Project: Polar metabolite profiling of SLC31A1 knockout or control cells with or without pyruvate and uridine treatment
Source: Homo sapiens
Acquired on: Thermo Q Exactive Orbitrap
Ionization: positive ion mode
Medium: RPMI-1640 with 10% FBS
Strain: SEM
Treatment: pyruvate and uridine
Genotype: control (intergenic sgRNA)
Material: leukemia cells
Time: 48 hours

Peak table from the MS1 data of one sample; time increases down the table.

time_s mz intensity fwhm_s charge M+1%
52 182.190 9.9e4 59 - -
88 884.537 1.8e5 8 - -
88 767.556 1.2e5 5 - -
89 885.541 2.3e5 12 1 83
89 577.516 2.2e5 8 1 46
89 909.541 1.7e5 9 1 55
89 385.272 1.4e5 8 - -
89 336.325 1.2e5 22 - -
89 834.524 5.6e4 6 - -
89 387.288 5.4e4 8 - -
91 901.338 3.8e5 6 1 61
91 869.364 3.5e5 6 1 55
91 814.555 3.4e5 8 1 45
91 691.306 2.8e5 9 - -
91 943.412 2.6e5 8 1 58
91 886.395 2.4e5 9 1 69
91 625.514 2.3e5 9 - -
91 721.502 2.3e5 10 - -
91 672.268 1.9e5 7 - -
91 930.603 1.7e5 9 1 50
91 932.617 1.5e5 13 - -
91 605.549 1.5e5 8 1 42
91 100.509 1.4e5 7 - -
91 603.533 1.4e5 10 - -
91 732.335 1.3e5 10 - -
91 339.288 1.1e5 8 - -
91 87.839 1.0e5 6 - -
91 810.520 8.4e4 6 - -
91 865.569 8.0e4 10 1 65
91 863.555 7.0e4 6 - -
91 864.565 6.5e4 9 - -
91 280.263 6.3e4 6 - -
92 748.518 3.8e5 7 1 60
92 776.548 3.6e5 10 1 50
92 880.582 3.0e5 12 1 64
92 882.595 2.7e5 10 1 59
92 742.533 2.6e5 19 - -
92 676.295 2.5e5 7 - -
92 446.991 1.8e5 9 - -
92 628.190 1.5e5 10 - -
92 520.508 1.5e5 7 - -
92 774.535 1.4e5 12 - -
92 876.552 1.4e5 8 - -
92 658.288 1.4e5 12 - -
92 878.562 1.3e5 9 - -
92 870.987 1.3e5 7 - -
92 536.503 1.2e5 13 - -
92 695.352 9.9e4 15 - -
92 637.301 9.5e4 10 - -
92 87.621 9.5e4 15 - -
92 928.587 8.9e4 8 - -
92 85.170 8.7e4 10 - -
92 660.553 6.9e4 6 - -
94 778.566 4.1e5 33 1 63
94 466.173 2.7e5 10 - -
94 716.517 2.5e5 18 - -
94 81.505 2.2e5 6 - -
94 84.396 2.1e5 10 - -
94 722.505 1.9e5 12 - -
94 190.050 1.8e5 16 - -
94 85.394 1.7e5 27 - -
94 92.732 1.7e5 6 - -
94 371.099 1.6e5 9 - -
94 884.607 1.6e5 19 - -
94 92.508 1.5e5 7 - -
94 554.173 1.3e5 10 - -
94 692.289 1.1e5 7 - -
94 818.563 1.1e5 12 - -
94 92.620 9.4e4 10 - -
94 738.503 8.9e4 7 - -
94 85.505 7.8e4 22 - -
95 780.582 3.7e5 34 - -
95 84.507 2.6e5 9 - -
95 338.341 2.1e5 13 - -
95 457.303 1.9e5 15 - -
95 88.288 1.5e5 9 - -
95 89.618 1.5e5 12 - -
95 279.158 1.4e5 12 - -
95 449.147 1.2e5 10 - -
95 424.362 1.2e5 10 - -
95 92.844 9.0e4 16 - -
95 463.130 8.4e4 10 - -
95 82.727 6.8e4 10 - -
95 685.197 6.0e4 7 - -
96 275.112 3.9e5 10 - -
96 754.529 3.9e5 15 1 51
96 822.595 3.7e5 15 1 41
96 90.177 3.5e5 16 - -
96 81.505 3.4e5 12 - -
96 89.953 3.2e5 13 - -
96 87.175 3.0e5 13 - -
96 823.635 2.6e5 27 - -
96 87.063 2.1e5 13 - -
96 778.530 2.0e5 9 - -
96 392.253 1.9e5 12 - -
96 728.517 1.9e5 13 - -
96 820.578 1.9e5 13 1 77
96 184.069 1.8e5 22 - -
96 738.538 1.7e5 15 - -
96 84.731 1.7e5 6 - -
96 92.956 1.7e5 16 - -
96 78.503 1.6e5 16 - -
96 743.538 1.6e5 15 - -
96 89.840 1.4e5 16 - -
96 87.286 1.4e5 7 - -
96 88.512 1.4e5 24 - -
96 306.124 1.3e5 7 - -
96 888.639 1.2e5 15 - -
96 85.398 1.2e5 18 - -
96 866.652 1.1e5 28 - -
96 81.170 1.0e5 12 - -
96 223.063 1.0e5 10 - -
96 728.552 1.0e5 28 - -
96 86.950 9.7e4 15 - -
96 89.729 9.6e4 9 - -
96 90.176 9.0e4 19 - -
96 684.196 8.1e4 12 - -
96 83.616 7.8e4 28 - -
96 93.068 7.5e4 12 - -
96 87.061 7.0e4 12 - -
96 78.614 6.8e4 10 - -
96 78.502 5.7e4 9 - -
98 804.547 4.0e5 13 1 44
98 690.534 3.2e5 15 1 36
98 824.609 2.6e5 19 1 78
98 864.636 2.6e5 19 1 43
98 760.504 2.5e5 25 - -
98 327.007 2.3e5 13 - -
98 329.004 2.3e5 10 - -
98 308.279 2.2e5 10 - -
98 678.499 2.2e5 15 1 56
98 78.173 1.8e5 10 - -
98 470.067 1.6e5 25 - -
98 209.117 1.4e5 7 - -
98 90.290 1.4e5 24 - -
98 717.521 1.3e5 18 - -
98 322.294 1.2e5 21 - -
98 678.469 1.1e5 7 - -
98 313.321 1.1e5 12 - -
98 712.521 1.0e5 9 - -
98 89.952 8.4e4 15 - -
98 81.616 8.3e4 12 - -
98 816.582 8.2e4 13 - -
98 354.284 8.2e4 6 - -
98 688.518 7.8e4 10 - -
98 85.842 7.6e4 15 - -
98 420.317 7.0e4 25 - -
98 88.624 6.7e4 12 - -
98 190.144 6.4e4 18 - -
99 293.195 3.6e5 10 - -
99 294.226 2.6e5 9 - -
99 387.192 2.5e5 10 - -
99 368.262 2.5e5 10 - -
99 782.592 2.0e5 22 - -
99 291.252 1.7e5 12 - -
99 277.200 1.6e5 10 - -
99 354.247 1.5e5 10 - -
99 664.524 1.5e5 16 - -
99 125.000 1.4e5 19 - -
99 764.550 1.2e5 19 - -
99 305.268 1.2e5 9 - -
99 692.516 1.1e5 18 - -
99 159.065 1.1e5 18 - -
99 848.605 1.1e5 18 - -
99 77.038 9.7e4 22 - -
99 740.552 9.6e4 19 - -
99 313.143 8.8e4 34 - -
99 155.106 7.6e4 18 - -
99 806.599 7.1e4 31 - -
101 264.159 3.3e5 10 - -
101 87.734 2.0e5 19 - -
101 84.731 1.8e5 6 - -
101 781.586 1.7e5 46 - -
101 811.662 1.6e5 36 - -
101 78.285 1.5e5 6 - -
101 310.222 1.5e5 13 - -
101 502.040 1.5e5 25 - -
101 432.236 1.5e5 21 - -
101 530.288 1.5e5 9 - -
101 729.586 1.4e5 21 - -
101 81.618 1.4e5 25 - -
101 82.951 1.3e5 9 - -
101 354.335 1.2e5 12 - -
101 886.622 1.2e5 21 - -
101 277.237 1.1e5 15 - -
101 87.287 1.1e5 12 - -
101 343.186 1.1e5 19 - -
101 810.674 1.1e5 19 - -
101 179.126 1.0e5 83 - -
101 424.026 1.0e5 22 - -
101 195.138 9.7e4 36 - -
101 422.319 9.6e4 13 - -
101 885.611 9.6e4 16 - -
101 79.840 9.3e4 21 - -
101 890.655 8.2e4 30 - -
101 86.066 7.5e4 16 - -
101 90.401 7.3e4 10 - -
102 78.174 3.9e5 16 - -
102 689.552 3.0e5 13 - -
102 754.560 3.0e5 43 1 29
102 358.367 2.4e5 15 - -
102 239.128 2.2e5 25 - -
102 824.646 2.2e5 31 1 54
102 742.570 2.2e5 16 1 54
102 731.601 1.9e5 28 - -
102 209.153 1.9e5 33 - -
102 384.294 1.8e5 10 - -
102 81.392 1.6e5 21 - -
102 87.509 1.6e5 22 - -
102 717.585 1.5e5 22 - -
102 123.080 1.4e5 45 - -
102 101.059 1.4e5 25 - -
102 84.283 1.3e5 18 - -
102 255.122 1.2e5 12 - -
102 296.206 1.1e5 21 - -
102 373.174 9.3e4 24 - -
102 272.185 8.6e4 43 - -
102 818.634 8.0e4 34 - -
102 785.644 6.3e4 22 - -
104 87.397 3.2e5 24 - -
104 192.138 1.7e5 31 - -
104 269.138 1.2e5 18 - -
104 237.196 9.5e4 43 - -
104 370.278 8.4e4 7 - -
105 326.252 1.6e5 21 - -
105 482.323 1.4e5 13 - -
105 297.134 8.6e4 27 - -
105 760.518 7.7e4 22 - -
107 295.210 2.2e5 10 - -
107 207.159 1.9e5 19 - -
107 352.131 1.7e5 25 - -
107 167.106 9.5e4 49 - -
107 200.164 8.3e4 106 - -
107 139.075 8.1e4 31 - -
107 91.054 6.5e4 10 - -
107 193.122 5.5e4 16 - -
108 330.336 9.6e4 24 - -
108 217.107 8.8e4 25 - -
108 272.222 8.6e4 19 - -
108 433.329 7.4e4 88 - -
108 242.175 6.0e4 43 - -
108 153.091 5.3e4 24 - -
110 816.637 2.3e5 58 - -
110 776.602 1.4e5 33 - -
110 508.375 1.4e5 10 - -
110 82.951 9.8e4 21 - -
110 510.391 9.8e4 13 - -
110 733.582 9.2e4 15 - -
110 608.385 8.9e4 19 - -
110 211.133 6.2e4 25 - -
110 225.196 5.3e4 36 - -
111 501.114 2.0e5 13 - -
111 564.356 1.5e5 9 - -
111 648.625 8.5e4 27 - -
111 414.004 6.3e4 60 - -
111 292.109 5.2e4 10 - -
113 87.734 1.7e5 10 - -
113 520.332 1.6e5 21 - -
113 749.613 9.5e4 60 - -
113 258.170 6.2e4 44 - -
113 281.195 5.9e4 18 - -
114 476.305 2.2e5 22 - -
114 378.986 1.7e5 18 - -
114 312.114 8.0e4 23 - -
116 432.278 2.5e5 23 - -
116 175.148 8.6e4 51 - -
116 181.159 7.4e4 18 - -
116 171.185 5.7e4 50 - -
116 502.118 5.7e4 10 - -
117 487.098 1.1e5 33 - -
119 214.180 1.6e5 64 - -
119 193.159 1.2e5 45 - -
119 211.169 1.1e5 61 - -
119 241.170 8.5e4 14 - -
119 702.533 8.2e4 39 - -
119 254.211 6.7e4 22 - -
119 265.163 4.8e4 7 - -
120 380.162 2.0e5 17 - -
120 473.082 2.0e5 15 - -
120 356.013 1.7e5 18 - -
120 285.094 1.0e5 68 - -
120 252.188 1.0e5 25 - -
120 91.054 7.5e4 42 - -
120 373.060 6.3e4 12 - -
120 181.122 4.4e4 18 - -
122 250.063 2.0e5 14 - -
122 393.158 1.3e5 17 - -
122 163.133 1.2e5 18 - -
122 350.059 6.1e4 15 - -
122 227.164 5.9e4 12 - -
122 722.505 5.4e4 15 - -
122 328.108 5.1e4 12 - -
122 193.134 4.8e4 18 - -
123 357.087 2.1e5 15 - -
123 972.725 8.9e4 40 - -
123 161.165 6.1e4 82 - -
123 266.172 5.4e4 8 - -
123 841.567 4.2e4 15 - -
125 237.169 2.6e5 24 - -
125 320.069 9.4e4 14 - -
125 155.107 6.9e4 74 - -
125 240.195 4.9e4 15 - -
126 470.067 2.3e5 9 - -
126 198.185 2.1e5 25 - -
126 309.126 1.6e5 17 - -
126 302.243 1.5e5 12 - -
126 180.175 1.4e5 18 - -
126 274.274 1.1e5 51 - -
126 502.040 1.0e5 9 - -
126 517.121 9.7e4 15 - -
126 183.101 7.2e4 48 - -
126 209.092 7.2e4 12 - -
126 414.299 5.5e4 6 - -
126 286.248 5.4e4 18 - -
126 111.092 5.3e4 12 - -
126 123.040 3.9e4 12 - -
128 388.253 3.5e5 21 1 19
128 236.047 1.6e5 12 - -
128 180.102 1.6e5 17 - -
128 380.035 1.4e5 15 - -
128 216.195 1.3e5 24 - -
128 252.097 1.1e5 14 - -
128 450.320 9.8e4 11 - -
128 208.169 9.6e4 28 - -
128 468.973 9.1e4 27 - -
128 163.148 8.3e4 21 - -
128 240.142 8.2e4 97 - -
128 223.154 8.1e4 20 - -
128 476.003 7.8e4 11 - -
128 238.044 7.1e4 6 - -
128 240.232 6.5e4 12 - -
128 721.501 6.2e4 15 - -
128 732.577 5.8e4 20 - -
128 193.061 5.5e4 8 - -
128 605.548 5.4e4 15 - -
129 343.294 2.8e5 23 1 25
129 122.096 2.3e5 56 - -
129 451.061 1.1e5 11 - -
129 516.008 1.1e5 12 - -
129 432.309 7.4e4 11 - -
129 787.658 6.7e4 42 - -
129 290.268 6.5e4 24 - -
129 164.074 6.0e4 6 - -
129 247.088 5.4e4 23 - -
129 243.206 4.5e4 8 - -
129 263.081 4.5e4 11 - -
131 193.143 2.6e5 14 - -
131 327.200 7.1e4 21 - -
131 206.092 7.1e4 11 - -
131 210.170 6.8e4 14 - -
131 260.185 5.2e4 14 - -
132 344.226 3.7e5 14 - -
132 230.175 2.5e5 11 - -
132 427.094 2.0e5 12 - -
132 105.033 9.5e4 30 - -
132 268.960 9.2e4 8 - -
132 485.083 5.3e4 6 - -
134 300.201 3.9e5 11 1 13
134 172.133 2.2e5 69 - -
134 224.029 1.8e5 11 - -
134 166.050 1.8e5 7 - -
134 220.108 1.8e5 14 - -
134 218.129 8.8e4 12 - -
134 400.241 8.1e4 17 - -
134 313.967 7.8e4 14 - -
134 144.138 7.2e4 106 - -
134 251.175 6.1e4 9 - -
134 219.112 5.1e4 8 - -
135 283.175 2.5e5 12 - -
135 432.084 1.5e5 9 - -
135 338.097 1.4e5 12 - -
135 190.144 5.2e4 9 - -
137 198.149 2.8e5 9 - -
137 87.623 2.8e5 24 - -
137 775.632 2.1e5 58 - -
137 236.139 1.8e5 12 - -
137 196.097 1.7e5 15 - -
137 227.102 1.3e5 12 - -
137 194.117 1.2e5 102 - -
137 81.394 1.2e5 20 - -
137 870.988 1.1e5 21 - -
137 817.643 1.0e5 49 - -
137 220.071 9.6e4 41 - -
137 322.102 9.0e4 41 - -
137 227.212 8.6e4 99 - -
137 156.081 8.3e4 12 - -
137 198.112 8.3e4 66 - -
137 460.081 8.2e4 6 - -
137 484.035 8.0e4 6 - -
137 219.057 7.7e4 35 - -
137 336.064 7.4e4 6 - -
137 261.087 6.9e4 47 - -
137 315.263 5.9e4 7 - -
137 152.107 5.3e4 47 - -
137 209.138 5.2e4 9 - -
137 231.124 4.4e4 24 - -
138 446.991 2.4e5 17 - -
138 174.149 2.1e5 15 - -
138 133.076 2.1e5 9 - -
138 365.007 2.0e5 8 - -
